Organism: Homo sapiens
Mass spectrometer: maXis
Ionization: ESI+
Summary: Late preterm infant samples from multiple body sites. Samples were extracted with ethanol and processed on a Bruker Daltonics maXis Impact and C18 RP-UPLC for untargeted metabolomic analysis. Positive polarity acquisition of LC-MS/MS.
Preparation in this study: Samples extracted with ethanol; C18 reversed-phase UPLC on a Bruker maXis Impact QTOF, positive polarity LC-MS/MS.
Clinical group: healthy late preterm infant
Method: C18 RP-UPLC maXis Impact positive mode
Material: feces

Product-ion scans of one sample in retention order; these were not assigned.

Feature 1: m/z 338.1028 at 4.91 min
-----
105.030	66
133.099	39
145.099	39
149.056	40
197.010	41
215.021	53
338.102	100
-----

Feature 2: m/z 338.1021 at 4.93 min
-----
105.031	36
107.083	20
119.083	20
135.078	23
147.112	20
161.092	27
179.001	28
215.019	26
336.178	44
338.103	100
-----

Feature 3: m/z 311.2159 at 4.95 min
-----
93.068	7
95.083	7
105.032	56
105.068	6
107.083	6
125.094	6
139.108	9
149.057	100
235.084	6
293.207	13
-----

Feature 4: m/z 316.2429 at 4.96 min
-----
85.027	100
86.030	3
105.032	28
106.035	3
144.099	14
149.057	77
150.061	8
155.140	7
257.170	14
316.243	34
-----

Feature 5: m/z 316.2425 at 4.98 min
-----
85.027	100
86.030	4
95.084	2
105.032	22
144.099	13
149.057	59
150.060	8
155.141	7
257.170	13
316.243	24
-----

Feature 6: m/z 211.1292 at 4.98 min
-----
77.037	7
81.032	3
81.070	3
83.047	3
95.046	12
105.031	100
105.069	4
106.036	5
149.056	50
150.061	7
-----

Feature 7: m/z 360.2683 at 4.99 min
-----
85.027	20
105.032	95
135.043	7
144.101	8
149.057	8
163.073	100
164.078	7
167.104	7
179.068	7
360.268	20
-----

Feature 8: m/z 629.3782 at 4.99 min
-----
141.016	21
300.176	11
345.137	27
381.309	100
382.312	37
399.320	44
400.318	12
417.326	11
557.339	12
627.244	12
-----

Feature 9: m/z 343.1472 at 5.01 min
-----
95.048	5
95.083	4
105.031	100
106.035	12
125.095	5
147.114	5
149.058	8
149.095	4
163.072	93
164.076	8
-----

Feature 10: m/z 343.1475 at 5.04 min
-----
79.053	4
93.070	4
105.031	100
106.035	9
107.084	3
109.102	3
149.058	15
155.105	3
163.072	83
164.075	11
-----

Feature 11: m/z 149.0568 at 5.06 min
-----
77.037	19
91.050	3
95.047	24
105.033	100
106.036	7
149.058	13
-----

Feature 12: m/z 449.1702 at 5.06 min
-----
125.094	5
171.098	5
227.123	5
241.138	7
245.133	8
259.149	7
333.088	25
429.291	5
447.230	6
449.170	100
-----

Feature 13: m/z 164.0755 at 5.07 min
-----
77.037	12
95.048	17
100.989	3
105.032	100
106.034	9
-----

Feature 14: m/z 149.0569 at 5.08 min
-----
77.037	28
78.041	3
91.054	3
95.048	44
96.052	5
105.033	100
106.035	9
149.057	25
-----

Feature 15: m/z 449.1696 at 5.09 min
-----
121.099	7
133.062	76
134.066	6
149.058	12
229.064	19
333.086	12
429.292	10
447.228	18
447.261	11
449.169	100
-----

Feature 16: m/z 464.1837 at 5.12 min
-----
89.058	3
105.032	12
149.021	33
149.057	100
150.026	2
150.061	10
193.082	7
227.122	2
241.139	2
243.055	2
-----

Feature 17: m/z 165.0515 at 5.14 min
-----
77.036	9
78.043	3
84.956	4
95.048	23
105.033	55
106.038	5
111.043	4
121.027	100
122.030	8
165.052	14
-----

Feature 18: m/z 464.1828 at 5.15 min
-----
89.059	3
105.032	13
107.084	2
149.020	26
149.057	100
150.025	2
150.060	9
193.082	5
233.074	4
461.244	3
-----

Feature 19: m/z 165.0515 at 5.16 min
-----
77.037	26
84.957	8
95.048	42
102.969	5
105.034	100
106.040	16
121.027	69
122.029	6
165.050	6
-----

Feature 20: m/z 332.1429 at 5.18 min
-----
105.032	24
121.027	10
149.057	100
150.061	9
165.052	10
-----

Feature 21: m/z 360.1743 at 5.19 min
-----
81.066	5
105.032	79
106.035	5
130.999	5
149.056	5
163.072	100
164.074	11
267.083	5
285.099	5
303.110	7
-----

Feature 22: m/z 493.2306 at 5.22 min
-----
149.056	7
227.123	5
229.151	13
245.136	5
249.105	43
305.129	27
306.127	6
491.252	14
491.286	13
493.232	100
-----

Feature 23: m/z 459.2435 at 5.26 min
-----
133.097	6
149.056	8
151.107	9
162.110	100
163.113	11
227.119	6
253.139	14
254.142	5
298.144	8
400.171	15
-----

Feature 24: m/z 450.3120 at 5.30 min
-----
158.078	32
161.129	18
175.144	17
201.160	32
215.175	26
321.251	31
339.261	61
340.265	17
414.293	100
415.296	26
-----

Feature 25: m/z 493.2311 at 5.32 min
-----
109.099	3
116.069	5
161.133	3
197.011	3
233.076	4
267.048	4
285.056	3
491.255	11
491.289	14
493.230	100
-----

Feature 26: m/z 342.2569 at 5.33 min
-----
85.027	93
86.094	12
105.031	90
121.100	13
144.099	14
163.072	100
163.145	11
164.074	10
283.184	14
342.257	40
-----

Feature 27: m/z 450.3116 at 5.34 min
-----
147.114	26
158.078	23
161.128	21
201.160	44
215.174	21
321.252	36
339.261	66
340.265	21
414.289	100
415.300	43
-----

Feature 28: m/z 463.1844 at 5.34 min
-----
105.032	1
133.098	1
149.055	2
157.100	1
233.074	3
243.078	1
347.103	21
348.105	4
461.240	2
463.184	100
-----

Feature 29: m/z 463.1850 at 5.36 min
-----
149.059	3
171.097	2
227.123	2
233.074	3
243.077	2
245.135	2
347.102	19
348.105	3
461.248	4
463.185	100
-----

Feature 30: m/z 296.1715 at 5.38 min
-----
79.053	44
81.069	50
85.026	100
91.052	33
105.067	42
117.068	41
119.083	41
131.082	48
144.099	69
215.018	33
-----

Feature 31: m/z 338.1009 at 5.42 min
-----
85.024	31
105.029	60
107.086	27
133.099	28
151.109	24
269.129	23
296.254	27
335.214	26
336.217	57
338.099	100
-----

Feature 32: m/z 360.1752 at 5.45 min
-----
104.052	9
105.031	71
106.034	8
123.078	9
133.030	12
133.095	6
147.113	9
150.053	11
163.072	100
164.075	9
-----

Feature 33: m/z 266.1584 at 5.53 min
-----
93.018	27
95.084	9
112.026	35
112.990	10
130.999	82
149.010	100
167.019	57
223.045	40
229.108	19
247.116	49
-----

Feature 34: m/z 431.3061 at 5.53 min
-----
105.070	5
107.083	7
133.061	100
133.098	5
134.065	12
151.072	6
367.293	6
413.295	30
414.300	7
429.268	5
-----

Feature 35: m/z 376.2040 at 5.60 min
-----
120.078	100
121.082	9
133.098	15
146.057	11
147.041	41
147.114	22
149.057	25
166.083	24
193.118	15
312.189	19
-----

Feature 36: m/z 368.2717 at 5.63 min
-----
81.068	8
85.027	100
95.084	8
107.083	8
109.098	8
144.099	22
163.145	6
189.160	12
366.134	7
368.271	60
-----

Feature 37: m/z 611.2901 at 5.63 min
-----
197.074	3
211.089	4
227.124	5
337.097	2
365.128	3
423.189	18
424.193	4
437.206	10
609.310	6
611.290	100
-----

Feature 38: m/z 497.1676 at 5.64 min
-----
125.092	2
215.020	2
233.072	10
261.103	11
283.169	2
305.096	2
381.084	12
382.092	2
495.276	2
497.168	100
-----

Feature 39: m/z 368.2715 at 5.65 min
-----
81.068	8
85.027	100
95.084	8
109.098	8
133.098	5
144.099	11
147.114	8
189.159	10
366.129	6
368.271	43
-----

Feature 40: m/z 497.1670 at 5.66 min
-----
149.057	2
233.074	27
234.077	4
261.103	3
283.170	1
381.086	23
382.089	7
383.093	1
495.284	1
497.167	100
-----

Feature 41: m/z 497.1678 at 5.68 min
-----
129.050	2
157.080	2
233.073	33
234.078	5
261.102	4
277.062	4
305.091	1
381.086	36
382.089	9
497.167	100
-----

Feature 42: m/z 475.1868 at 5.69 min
-----
105.031	32
120.081	9
149.021	14
149.056	100
150.060	20
163.071	47
355.159	10
361.120	9
473.240	14
473.289	11
-----

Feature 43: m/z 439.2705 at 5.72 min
-----
86.094	60
116.068	100
117.071	15
119.082	10
147.114	12
193.120	25
233.075	10
285.060	9
296.216	17
436.263	12
-----

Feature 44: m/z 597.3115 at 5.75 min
-----
125.093	5
189.105	6
227.124	6
389.161	6
407.046	6
409.210	19
410.211	7
437.203	7
595.330	43
597.311	100
-----

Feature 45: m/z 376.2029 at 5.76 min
-----
105.068	9
120.078	100
121.081	10
133.099	13
146.057	14
147.113	22
149.056	12
166.083	23
193.118	15
312.189	18
-----

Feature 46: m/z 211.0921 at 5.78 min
-----
77.038	5
91.051	4
95.047	12
105.031	100
106.036	4
149.015	2
149.056	51
150.061	5
-----

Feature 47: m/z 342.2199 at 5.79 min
-----
86.094	100
105.031	67
132.099	50
133.098	39
147.114	52
163.072	65
165.124	24
193.118	28
210.144	13
278.205	16
-----

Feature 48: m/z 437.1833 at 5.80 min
-----
119.081	3
147.111	3
149.056	3
255.203	4
283.233	3
369.183	3
417.328	12
418.331	2
435.263	13
437.183	100
-----

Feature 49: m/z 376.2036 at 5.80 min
-----
105.031	12
120.078	100
121.025	9
121.082	11
133.096	11
147.112	16
149.055	20
166.082	20
179.066	14
193.119	12
-----

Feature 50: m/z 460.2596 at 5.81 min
-----
107.082	22
119.082	100
120.088	9
125.094	17
133.099	8
135.078	46
227.122	13
443.257	9
457.304	29
458.306	12
-----

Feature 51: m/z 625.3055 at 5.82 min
-----
393.961	3
437.205	7
455.975	2
475.982	3
477.979	5
539.994	12
558.003	5
622.015	100
623.018	27
625.306	22
-----

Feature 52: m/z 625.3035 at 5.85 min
-----
393.962	3
455.976	2
475.982	3
477.977	5
539.993	11
540.998	2
558.003	5
622.015	100
623.018	27
625.306	6
-----

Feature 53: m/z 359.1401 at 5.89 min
-----
105.031	96
107.082	8
111.075	7
121.026	58
122.027	10
147.113	8
149.055	8
163.071	100
164.075	14
179.066	60
-----

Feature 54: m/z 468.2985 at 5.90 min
-----
86.094	2
104.104	23
124.998	8
184.069	100
185.073	5
258.104	3
261.103	4
285.235	6
450.287	3
468.297	14
-----

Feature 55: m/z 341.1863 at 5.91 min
-----
95.048	5
105.031	87
107.082	4
133.098	4
161.053	4
163.072	100
164.074	8
197.006	4
285.126	7
341.186	43
-----

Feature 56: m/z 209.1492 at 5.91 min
-----
77.037	9
95.045	7
105.031	100
106.036	5
121.097	4
149.056	53
179.103	8
194.125	11
195.126	5
209.148	31
-----

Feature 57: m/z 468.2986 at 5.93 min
-----
86.095	6
104.105	24
124.997	10
184.069	100
185.074	5
258.104	3
261.104	7
285.235	5
450.288	4
468.300	12
-----

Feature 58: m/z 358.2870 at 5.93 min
-----
85.027	27
105.031	76
119.082	11
121.027	37
135.115	8
163.072	100
164.075	16
179.068	29
299.212	9
358.287	19
-----

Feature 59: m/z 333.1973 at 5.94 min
-----
105.031	33
106.036	3
149.057	100
150.060	13
331.192	2
333.194	5
-----

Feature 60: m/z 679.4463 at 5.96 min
-----
335.213	5
337.097	46
338.100	9
365.128	100
365.184	6
365.220	4
366.131	26
367.202	11
677.433	5
679.447	61
-----

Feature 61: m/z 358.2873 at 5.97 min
-----
95.084	6
105.031	100
121.026	51
121.101	6
122.029	7
149.057	44
149.131	7
150.062	6
163.072	84
179.065	34
-----

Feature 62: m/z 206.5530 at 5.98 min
-----
77.037	9
95.048	26
105.032	100
106.034	12
116.998	12
150.979	9
160.987	21
178.998	37
197.007	88
198.007	7
-----

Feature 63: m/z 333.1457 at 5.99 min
-----
105.031	30
106.035	3
149.056	100
150.060	11
178.998	2
197.008	4
215.018	5
-----

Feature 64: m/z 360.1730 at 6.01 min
-----
105.032	35
106.034	5
107.084	5
109.099	5
125.092	5
149.057	100
150.060	7
163.071	10
201.146	9
217.138	13
-----

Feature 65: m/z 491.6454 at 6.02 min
-----
105.031	40
149.057	61
215.018	10
285.058	8
334.090	100
335.093	12
371.073	13
389.083	9
475.097	29
476.100	8
-----

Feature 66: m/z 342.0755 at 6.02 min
-----
95.047	7
105.031	100
106.036	9
149.057	58
150.981	18
163.072	17
195.007	11
212.980	13
238.995	14
283.020	22
-----

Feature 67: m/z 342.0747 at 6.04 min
-----
105.031	100
106.034	7
149.056	50
150.979	13
163.071	14
168.990	8
195.006	8
212.980	14
238.994	13
283.020	16
-----

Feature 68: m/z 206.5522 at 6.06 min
-----
77.037	18
95.047	16
105.032	100
106.035	10
150.980	9
160.986	13
178.997	39
180.004	6
197.008	77
198.012	5
-----

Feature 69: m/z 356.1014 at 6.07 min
-----
105.031	57
106.035	3
149.056	100
150.059	5
178.998	5
197.007	10
215.016	11
267.049	3
285.058	5
311.071	6
-----

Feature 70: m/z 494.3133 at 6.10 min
-----
104.105	24
105.031	18
124.997	8
149.056	25
184.069	100
185.072	6
215.015	5
334.089	36
475.097	10
494.313	15
-----

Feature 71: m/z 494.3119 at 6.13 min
-----
104.105	27
105.031	11
124.996	8
149.056	21
184.069	100
215.018	7
258.105	6
334.089	22
475.097	5
494.315	17
-----

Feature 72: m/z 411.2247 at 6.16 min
-----
95.084	8
105.069	6
107.083	6
133.061	10
133.099	6
149.057	8
213.165	5
215.016	6
335.144	5
411.225	100
-----

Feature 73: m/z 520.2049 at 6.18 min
-----
99.041	3
105.031	10
149.056	100
150.060	12
184.068	3
193.080	9
337.121	4
-----

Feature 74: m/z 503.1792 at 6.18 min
-----
99.042	2
105.031	12
149.056	100
150.059	11
193.081	5
337.122	2
-----

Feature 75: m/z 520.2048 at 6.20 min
-----
99.041	3
105.031	13
149.056	100
150.059	12
184.069	47
185.071	3
193.081	7
337.120	4
337.266	2
517.301	3
-----

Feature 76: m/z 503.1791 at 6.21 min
-----
99.042	4
105.031	12
149.056	100
150.060	13
163.073	3
193.081	7
282.077	4
373.219	3
501.284	3
501.325	5
-----

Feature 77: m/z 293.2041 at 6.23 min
-----
81.069	9
95.047	27
149.093	9
151.109	14
163.107	12
165.123	9
178.999	15
197.007	9
215.017	26
293.204	100
-----

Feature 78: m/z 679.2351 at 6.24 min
-----
337.096	48
338.099	7
365.127	100
365.214	2
366.132	21
367.135	3
367.201	2
-----

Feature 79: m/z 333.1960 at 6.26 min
-----
105.031	35
106.035	2
149.056	100
150.059	11
178.997	2
197.009	2
215.018	4
333.199	2
-----

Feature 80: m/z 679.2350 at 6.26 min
-----
337.097	48
337.228	4
338.099	10
365.128	100
365.221	3
366.131	26
367.133	2
677.430	3
-----

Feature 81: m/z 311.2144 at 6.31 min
-----
95.082	5
105.031	45
109.098	5
149.056	100
178.997	4
197.007	6
215.017	7
275.147	6
293.204	44
294.205	9
-----

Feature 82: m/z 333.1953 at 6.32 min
-----
105.031	25
149.056	100
150.060	13
333.194	6
-----

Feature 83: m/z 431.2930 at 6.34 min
-----
112.026	100
121.030	27
130.999	25
149.009	32
203.107	81
223.044	72
275.147	31
294.189	43
331.171	29
349.182	34
-----

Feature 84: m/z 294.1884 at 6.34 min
-----
93.018	20
99.018	14
112.025	60
121.030	18
130.998	77
149.008	92
167.018	46
223.042	47
257.135	30
275.146	100
-----

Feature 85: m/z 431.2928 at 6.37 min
-----
112.026	100
121.031	29
130.998	28
149.009	34
203.107	78
223.043	82
275.146	33
294.188	33
331.172	34
349.181	29
-----

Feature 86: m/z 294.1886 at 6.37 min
-----
93.019	20
112.026	55
121.030	17
130.998	59
149.008	75
167.019	40
223.043	42
239.126	12
257.136	24
275.146	100
-----

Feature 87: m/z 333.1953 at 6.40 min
-----
105.031	27
106.036	3
149.056	100
150.060	14
331.183	3
333.191	4
-----

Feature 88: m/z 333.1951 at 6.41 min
-----
105.031	25
149.056	100
150.060	14
215.015	2
333.196	5
-----

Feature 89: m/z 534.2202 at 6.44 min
-----
105.031	11
113.056	3
149.056	100
150.060	10
193.081	9
347.101	2
351.135	4
-----

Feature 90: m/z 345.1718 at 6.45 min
-----
105.031	100
106.036	9
158.977	4
163.071	94
164.074	3
215.038	6
233.049	8
289.110	38
290.114	6
345.173	59
-----

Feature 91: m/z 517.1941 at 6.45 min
-----
105.031	13
113.057	2
149.056	100
150.059	12
193.082	6
-----

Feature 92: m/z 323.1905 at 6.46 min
-----
109.002	14
136.996	100
138.000	3
155.007	10
211.068	4
-----

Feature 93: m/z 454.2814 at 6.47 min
-----
85.099	2
95.082	3
155.006	5
173.016	2
239.231	3
282.272	21
283.276	3
313.266	100
314.269	23
315.273	3
-----

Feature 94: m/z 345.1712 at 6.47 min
-----
105.031	100
106.035	8
149.053	3
163.071	80
164.075	13
215.037	3
233.048	4
289.112	14
290.114	3
345.173	25
-----

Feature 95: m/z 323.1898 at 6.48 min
-----
109.003	13
136.996	100
138.001	4
155.006	15
211.066	3
215.018	3
-----

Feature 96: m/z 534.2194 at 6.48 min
-----
105.031	13
149.056	100
150.060	10
193.081	14
227.130	3
347.100	3
351.136	4
443.163	3
461.175	3
532.355	3
-----

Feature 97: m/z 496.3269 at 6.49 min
-----
86.094	5
104.104	24
124.996	6
184.068	100
185.071	6
258.103	3
313.266	5
478.318	4
496.327	19
-----

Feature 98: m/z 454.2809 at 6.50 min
-----
105.032	4
109.097	4
155.005	3
184.069	3
216.057	4
239.228	6
282.268	11
313.265	100
314.269	25
451.218	5
-----

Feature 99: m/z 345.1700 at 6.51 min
-----
95.046	4
105.031	100
106.034	7
133.095	4
163.071	90
164.074	9
184.068	5
215.017	4
235.028	10
291.089	13
-----

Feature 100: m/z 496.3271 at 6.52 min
-----
86.094	5
104.104	25
124.996	7
184.068	100
185.071	6
258.103	3
313.266	5
478.318	4
496.327	18
-----

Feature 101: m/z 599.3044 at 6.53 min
-----
98.982	4
155.007	15
261.031	4
265.247	6
317.056	2
335.063	2
339.281	100
340.283	22
341.289	4
365.128	4
-----

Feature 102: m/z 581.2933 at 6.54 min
-----
98.981	9
104.104	9
155.006	100
265.246	20
267.149	25
337.095	30
339.281	51
424.697	9
558.000	9
579.328	23
-----

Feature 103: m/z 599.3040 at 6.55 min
-----
121.098	4
155.007	15
173.016	3
261.102	23
265.246	6
335.066	4
339.280	100
340.284	26
341.287	5
365.127	28
-----

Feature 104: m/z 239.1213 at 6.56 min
-----
95.048	7
105.031	100
106.035	8
150.980	9
160.986	5
163.070	18
168.989	3
178.996	9
197.006	24
215.017	36
-----

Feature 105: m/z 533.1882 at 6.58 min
-----
105.031	91
106.034	9
163.071	79
164.075	9
215.017	12
362.118	82
399.101	10
503.124	100
504.128	35
521.134	14
-----

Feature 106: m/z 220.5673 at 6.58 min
-----
77.036	6
95.047	10
105.031	95
150.980	17
160.986	11
168.989	7
178.998	36
197.007	56
198.011	9
215.017	100
-----

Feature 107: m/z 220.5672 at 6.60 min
-----
77.036	15
95.046	22
105.031	92
106.034	9
150.980	19
160.986	20
168.990	8
178.996	34
197.006	57
215.017	100
-----

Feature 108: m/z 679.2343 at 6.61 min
-----
337.096	100
338.099	19
339.101	2
365.127	61
366.130	14
367.133	2
-----

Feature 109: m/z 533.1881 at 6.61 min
-----
105.031	90
106.031	11
163.071	75
215.019	11
362.118	87
399.103	11
503.124	100
504.129	35
521.137	12
531.344	13
-----

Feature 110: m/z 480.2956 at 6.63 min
-----
95.081	5
104.104	4
105.032	5
149.054	11
155.006	4
308.288	24
309.289	4
339.281	100
340.284	26
341.289	4
-----

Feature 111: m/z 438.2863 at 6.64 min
-----
105.031	5
155.007	6
155.067	22
163.129	5
173.074	6
266.277	100
267.283	18
284.288	24
364.252	6
438.285	10
-----

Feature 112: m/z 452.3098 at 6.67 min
-----
89.057	29
145.118	28
155.066	100
157.083	24
163.128	39
173.076	28
217.103	17
255.154	16
295.065	17
317.188	29
-----

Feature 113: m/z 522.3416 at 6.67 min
-----
86.094	4
104.104	23
124.997	5
184.069	100
185.071	6
258.103	3
339.280	4
504.331	5
522.342	23
-----

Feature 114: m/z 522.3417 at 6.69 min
-----
86.094	4
104.104	23
124.997	5
184.069	100
185.072	6
258.103	3
339.280	5
504.331	4
522.342	21
-----

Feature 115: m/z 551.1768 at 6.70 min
-----
105.031	13
149.056	100
150.060	10
163.071	3
193.080	7
-----

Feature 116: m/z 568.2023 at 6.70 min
-----
105.031	9
149.055	100
150.059	9
163.072	2
193.079	11
233.072	2
381.087	3
-----

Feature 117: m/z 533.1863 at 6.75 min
-----
105.030	88
163.071	100
164.074	13
301.101	30
362.118	83
399.100	49
400.103	12
503.123	77
504.128	26
521.133	31
-----

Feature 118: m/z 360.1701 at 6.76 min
-----
105.031	97
106.034	6
163.071	100
164.074	8
178.997	4
197.007	7
215.016	11
-----
